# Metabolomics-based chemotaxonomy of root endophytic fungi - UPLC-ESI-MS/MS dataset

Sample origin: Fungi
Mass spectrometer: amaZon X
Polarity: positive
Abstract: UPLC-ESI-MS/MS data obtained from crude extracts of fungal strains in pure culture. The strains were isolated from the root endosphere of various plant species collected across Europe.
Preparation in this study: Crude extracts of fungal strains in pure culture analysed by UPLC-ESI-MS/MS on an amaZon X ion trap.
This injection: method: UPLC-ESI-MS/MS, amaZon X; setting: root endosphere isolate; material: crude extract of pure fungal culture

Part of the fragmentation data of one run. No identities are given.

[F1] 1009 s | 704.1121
232.086=20
313.230=6
339.241=6
350.131=100
351.093=18
352.150=5
368.126=12
419.153=5
477.221=24
478.255=6
569.411=6
577.242=99
578.230=18
579.186=6
656.259=12

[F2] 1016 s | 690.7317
218.131=8
232.072=12
336.113=48
337.084=9
350.141=100
351.107=14
354.120=5
368.109=7
463.208=26
464.227=7
477.206=11
563.237=91
564.240=23
565.177=5
577.226=56
578.211=13
579.220=4

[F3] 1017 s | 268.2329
100.078=6
111.080=7
124.022=5
133.084=9
140.022=9
152.957=7
154.028=5
155.004=63
174.852=21
207.136=6
211.025=100
211.975=9
224.178=5
226.119=7
251.990=5

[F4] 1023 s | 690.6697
217.978=5
232.075=19
250.038=7
336.101=35
337.105=8
350.137=100
351.085=24
368.127=13
463.196=21
464.244=6
477.234=20
563.240=95
564.211=15
565.247=6
577.234=46
578.214=10
646.365=4

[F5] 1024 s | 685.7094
196.075=10
214.057=4
427.198=5
640.284=100
641.242=34
668.260=12
669.317=4

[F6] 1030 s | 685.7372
196.089=9
214.109=7
640.278=100
641.226=30
642.324=5
668.282=16
669.310=7

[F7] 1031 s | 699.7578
196.080=6
210.061=10
541.231=5
654.286=100
655.244=34
656.302=5
682.335=8

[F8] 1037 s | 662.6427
218.091=10
336.102=89
337.119=15
354.131=15
449.167=35
450.203=6
549.201=100
550.192=29
551.234=7

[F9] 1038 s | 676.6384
218.080=12
232.041=6
236.014=4
336.137=80
337.118=18
350.121=48
351.117=11
352.045=5
354.148=10
368.154=7
449.177=14
450.151=5
463.221=31
464.222=10
549.213=47
550.218=10
563.230=100
564.186=17
565.168=5

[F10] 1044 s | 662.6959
218.020=9
336.112=77
337.096=18
354.101=6
449.196=27
450.197=5
549.204=100
550.156=20

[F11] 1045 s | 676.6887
218.042=14
232.041=9
336.123=91
337.122=18
350.130=53
351.139=11
352.007=4
354.176=8
368.190=10
449.236=15
450.187=5
463.178=29
464.259=6
549.220=44
550.227=10
563.219=100
564.225=32
565.283=6

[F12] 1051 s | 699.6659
196.136=8
210.116=13
214.069=4
654.270=100
655.277=30
656.244=6
682.355=6
